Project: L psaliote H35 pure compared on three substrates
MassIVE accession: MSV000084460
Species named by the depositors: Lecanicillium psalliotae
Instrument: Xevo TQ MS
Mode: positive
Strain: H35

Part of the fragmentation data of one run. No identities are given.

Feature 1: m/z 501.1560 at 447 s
msms = [(103.046, 67), (207.060, 999), (209.036, 78), (219.082, 165), (249.102, 169), (282.049, 90), (297.219, 79), (327.231, 79), (378.719, 67), (429.038, 87), (435.246, 67), (459.243, 75), (461.344, 146), (461.962, 83)]

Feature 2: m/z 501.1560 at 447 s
msms = [(102.129, 823), (163.095, 568), (258.789, 411), (299.054, 470), (342.011, 353), (354.001, 529), (373.113, 999), (377.707, 901), (378.702, 490), (379.700, 881), (415.200, 411), (460.459, 431), (461.390, 470), (498.272, 529)]

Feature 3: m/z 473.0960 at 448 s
msms = [(116.052, 113), (118.046, 22), (128.146, 44), (157.025, 22), (172.115, 227), (173.116, 44), (173.128, 26), (174.110, 44), (204.249, 27), (270.020, 26), (395.180, 24), (397.150, 19), (415.026, 19), (473.101, 999)]

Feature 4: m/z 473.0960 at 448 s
msms = [(116.056, 125), (117.056, 17), (128.138, 14), (148.991, 21), (172.117, 245), (174.114, 42), (190.063, 15), (270.021, 44), (288.040, 15), (300.186, 21), (307.157, 17), (324.788, 14), (371.325, 22), (473.100, 999)]

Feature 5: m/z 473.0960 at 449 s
msms = [(89.061, 15), (116.055, 56), (118.051, 72), (128.141, 19), (128.151, 17), (172.118, 287), (173.119, 56), (174.120, 15), (269.015, 20), (270.024, 26), (395.073, 17), (434.134, 19), (459.273, 41), (473.100, 999)]

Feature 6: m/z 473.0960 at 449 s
msms = [(89.060, 19), (113.064, 19), (116.056, 28), (128.147, 29), (172.115, 165), (173.116, 47), (193.049, 25), (246.121, 42), (270.023, 21), (281.094, 18), (324.791, 19), (405.104, 21), (416.988, 21), (473.101, 999)]

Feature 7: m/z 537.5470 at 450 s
msms = [(89.062, 189), (133.084, 239), (281.291, 507), (282.281, 999), (283.278, 333), (299.291, 126), (299.306, 385), (318.791, 89), (327.204, 159), (363.781, 97), (367.797, 141), (408.777, 98), (495.565, 113), (519.529, 134)]

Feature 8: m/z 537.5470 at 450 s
msms = [(89.058, 125), (133.087, 169), (177.111, 129), (281.295, 456), (282.278, 999), (283.284, 84), (299.286, 85), (299.307, 227), (300.315, 121), (318.788, 115), (319.794, 108), (327.199, 75), (453.786, 80), (495.585, 77)]

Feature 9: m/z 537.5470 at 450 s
msms = [(89.066, 89), (133.085, 164), (281.285, 139), (281.303, 102), (282.279, 999), (283.290, 146), (299.308, 348), (300.309, 57), (318.794, 111), (327.211, 101), (364.792, 80), (413.809, 74), (495.560, 177), (496.140, 83)]

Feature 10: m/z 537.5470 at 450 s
msms = [(133.084, 260), (173.127, 126), (177.115, 181), (265.158, 115), (281.287, 243), (281.300, 222), (282.280, 999), (283.289, 296), (299.306, 628), (327.196, 200), (376.705, 108), (413.814, 121), (454.779, 123), (495.576, 171)]

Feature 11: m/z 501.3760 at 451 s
msms = [(64.019, 19), (132.063, 13), (157.181, 31), (173.109, 23), (203.246, 20), (207.067, 30), (273.090, 14), (283.267, 17), (400.980, 19), (425.378, 20), (443.507, 19), (456.842, 30), (465.027, 14), (501.375, 999)]

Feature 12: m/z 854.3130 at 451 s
msms = [(221.087, 774), (281.054, 331), (328.089, 327), (341.017, 629), (355.069, 999), (400.974, 477), (415.026, 329), (415.051, 305), (416.031, 614), (429.095, 268), (475.009, 412), (489.047, 423), (563.059, 350), (836.603, 268)]

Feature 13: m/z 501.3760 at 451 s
msms = [(74.022, 12), (89.060, 12), (102.132, 50), (180.062, 13), (223.063, 14), (326.125, 13), (334.266, 19), (400.977, 22), (400.990, 16), (431.146, 12), (459.296, 10), (482.306, 10), (482.440, 20), (501.378, 999)]

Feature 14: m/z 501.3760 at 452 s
msms = [(137.062, 9), (166.076, 14), (179.137, 10), (299.102, 8), (373.145, 9), (400.978, 10), (438.231, 25), (459.153, 14), (461.331, 9), (473.185, 15), (474.216, 15), (482.434, 9), (485.136, 11), (501.374, 999)]

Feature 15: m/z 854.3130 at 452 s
msms = [(147.070, 362), (281.047, 263), (326.969, 601), (341.008, 820), (341.026, 999), (355.061, 522), (355.076, 318), (366.725, 274), (400.984, 424), (415.038, 892), (417.030, 257), (476.002, 514), (533.498, 315), (854.323, 251)]

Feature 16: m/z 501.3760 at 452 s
msms = [(89.055, 13), (102.128, 18), (211.146, 12), (222.095, 21), (264.982, 17), (310.099, 35), (341.013, 21), (369.265, 21), (373.149, 16), (374.162, 12), (461.344, 11), (461.382, 17), (477.364, 10), (501.377, 999)]

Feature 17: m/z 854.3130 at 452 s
msms = [(147.068, 692), (207.030, 467), (208.033, 415), (324.282, 372), (339.207, 337), (341.015, 999), (355.065, 779), (356.076, 355), (401.982, 450), (415.032, 581), (476.006, 779), (489.057, 359), (689.137, 476), (715.095, 459)]

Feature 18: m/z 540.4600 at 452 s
msms = [(89.059, 502), (102.129, 181), (133.085, 436), (177.117, 999), (261.055, 124), (266.291, 104), (282.290, 181), (283.301, 100), (300.306, 120), (309.188, 120), (327.203, 332), (332.728, 215), (392.869, 100), (416.719, 135)]

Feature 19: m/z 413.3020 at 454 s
msms = [(96.087, 77), (133.094, 76), (149.022, 69), (205.863, 107), (261.253, 132), (265.077, 139), (309.268, 168), (311.302, 84), (326.962, 106), (327.245, 172), (334.004, 77), (371.231, 73), (372.220, 88), (413.308, 999)]

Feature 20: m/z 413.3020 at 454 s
msms = [(155.069, 515), (160.003, 572), (215.143, 394), (267.092, 606), (282.013, 636), (301.145, 483), (303.304, 697), (327.966, 999), (354.123, 424), (355.085, 454), (371.141, 636), (373.261, 515), (375.286, 424), (396.418, 727)]

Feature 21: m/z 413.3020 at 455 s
msms = [(117.050, 388), (118.962, 762), (131.085, 342), (154.036, 999), (207.869, 415), (232.999, 841), (265.067, 335), (303.796, 552), (315.219, 631), (357.043, 841), (376.358, 578)]

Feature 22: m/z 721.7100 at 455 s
msms = [(380.315, 999), (381.317, 115), (398.324, 121), (399.335, 66), (439.385, 136), (440.397, 106), (681.423, 61)]

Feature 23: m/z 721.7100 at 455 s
msms = [(336.330, 194), (380.314, 999), (381.320, 190), (439.371, 86), (439.389, 154), (440.406, 75)]

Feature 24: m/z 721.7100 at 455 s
msms = [(380.313, 999), (381.317, 219), (439.386, 172), (440.391, 75)]

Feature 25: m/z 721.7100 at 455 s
msms = [(334.306, 140), (380.312, 999), (381.325, 370), (382.324, 124), (424.678, 114), (439.369, 191), (439.391, 456), (440.383, 163), (503.592, 105), (536.238, 121), (721.714, 114)]

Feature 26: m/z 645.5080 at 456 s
msms = [(68.026, 263), (69.066, 263), (78.010, 468), (89.060, 999), (133.081, 350), (177.113, 534), (177.795, 476), (283.261, 501), (331.168, 328), (333.186, 441), (369.270, 271), (383.180, 304), (418.879, 263), (565.982, 304)]

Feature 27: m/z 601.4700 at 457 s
msms = [(86.052, 220), (133.078, 399), (133.089, 198), (170.849, 220), (177.125, 999), (177.142, 211), (219.163, 188), (248.759, 207), (284.759, 262), (475.356, 188), (559.513, 427), (560.505, 300), (560.529, 225), (570.767, 427)]

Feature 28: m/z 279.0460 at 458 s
msms = [(173.052, 152), (173.109, 93), (175.142, 103), (179.137, 147), (197.110, 235), (201.048, 999), (212.138, 118), (213.931, 78), (224.110, 103), (237.010, 78), (239.905, 74), (241.904, 145), (243.180, 186), (254.249, 118)]

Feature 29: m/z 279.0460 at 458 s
msms = [(89.061, 56), (154.073, 62), (161.067, 59), (173.051, 59), (195.015, 48), (195.924, 42), (196.956, 84), (201.044, 999), (202.048, 240), (202.063, 46), (206.042, 48), (237.182, 93), (260.231, 56), (262.183, 70)]

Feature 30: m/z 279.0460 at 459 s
msms = [(93.069, 135), (140.063, 108), (159.072, 82), (173.132, 117), (198.922, 70), (201.043, 999), (242.112, 62)]
